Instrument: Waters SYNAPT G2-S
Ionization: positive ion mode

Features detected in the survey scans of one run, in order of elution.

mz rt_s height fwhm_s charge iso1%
243.169 82 7.6e2 20 - -
237.087 82 6.3e2 28 - -
213.088 82 3.9e2 20 - -
145.050 87 1.3e3 23 - -
189.045 87 1.3e3 20 - -
140.082 87 1.1e3 20 - -
218.929 87 6.5e2 28 - -
234.085 87 6.3e2 16 - -
108.045 87 6.1e2 20 - -
245.895 87 5.9e2 28 - -
169.907 87 4.4e2 25 - -
194.939 87 3.5e2 28 - -
332.096 87 3.5e2 20 - -
158.060 91 1.9e3 12 - -
195.913 91 1.8e3 28 - -
112.076 91 1.1e3 20 - -
186.057 91 1.1e3 28 - -
268.910 91 1.1e3 23 - -
151.923 91 7.8e2 28 - -
209.940 91 6.1e2 28 - -
167.918 91 5.6e2 32 - -
100.957 91 4.2e2 33 - -
190.934 94 1.7e3 32 - -
155.003 94 1.5e3 12 - -
413.266 94 1.2e3 28 - -
242.046 94 1.2e3 17 - -
191.941 94 8.4e2 32 - -
126.972 94 8.1e2 40 - -
294.107 94 5.7e2 20 - -
142.967 94 4.1e2 20 - -
406.096 99 1.4e3 28 - -
185.043 102 2.0e3 13 - -
149.023 102 1.8e3 13 - -
244.062 102 1.6e3 24 - -
199.058 102 8.7e2 28 - -
297.093 107 1.9e3 29 - -
198.075 107 1.8e3 17 - -
353.085 107 1.6e3 25 - -
124.076 107 1.4e3 17 - -
307.166 111 1.6e3 22 - -
225.124 111 1.6e3 32 - -
301.117 111 1.5e3 34 - -
140.070 111 1.4e3 62 - -
356.098 111 1.2e3 17 - -
215.139 111 1.1e3 34 - -
413.105 115 2.0e3 21 - -
378.080 115 1.7e3 37 - -
128.071 119 2.0e3 16 - -
199.095 119 2.0e3 29 - -
289.125 119 1.9e3 24 - -
187.110 119 1.6e3 66 - -
253.067 119 1.6e3 25 - -
226.071 119 1.6e3 29 - -
392.095 119 1.4e3 29 - -
218.082 119 1.4e3 37 - -
415.120 119 1.2e3 21 - -
269.060 119 1.2e3 29 - -
283.076 123 1.8e3 37 - -
243.120 123 1.5e3 53 - -
271.115 123 1.3e3 16 - -
417.136 123 1.2e3 49 - -
322.132 123 1.2e3 41 - -
251.163 123 1.1e3 37 - -
234.076 123 1.1e3 37 - -
181.086 128 1.9e3 42 - -
357.115 128 1.6e3 42 - -
415.158 128 1.3e3 25 - -
227.140 128 1.2e3 25 - -
163.076 131 2.0e3 29 - -
249.112 131 2.0e3 46 - -
189.091 131 1.8e3 37 - -
286.072 131 1.7e3 42 - -
255.120 131 1.5e3 61 - -
235.058 131 1.4e3 32 - -
175.112 131 1.2e3 89 - -
427.123 136 1.8e3 41 - -
371.131 144 1.6e3 37 - -
251.089 144 1.5e3 49 - -
325.163 144 1.2e3 32 - -
355.136 144 9.9e2 32 - -
253.105 148 2.0e3 77 - -
285.115 148 1.7e3 15 - -
189.128 148 1.2e3 29 - -
225.149 148 8.7e2 34 - -
470.203 152 1.9e3 25 - -
283.152 152 1.9e3 41 - -
159.117 152 1.6e3 79 - -
109.102 152 1.5e3 24 - -
189.164 152 1.1e3 40 - -
177.091 152 9.7e2 17 - -
471.182 152 8.9e2 20 - -
141.019 152 8.5e2 32 - -
301.075 152 8.0e2 29 - -
131.086 156 1.9e3 57 - -
263.089 156 1.6e3 37 - -
235.095 156 1.3e3 61 - -
231.101 156 1.2e3 13 - -
277.143 156 9.6e2 45 - -
195.101 156 8.9e2 24 - -
343.137 156 8.3e2 29 - -
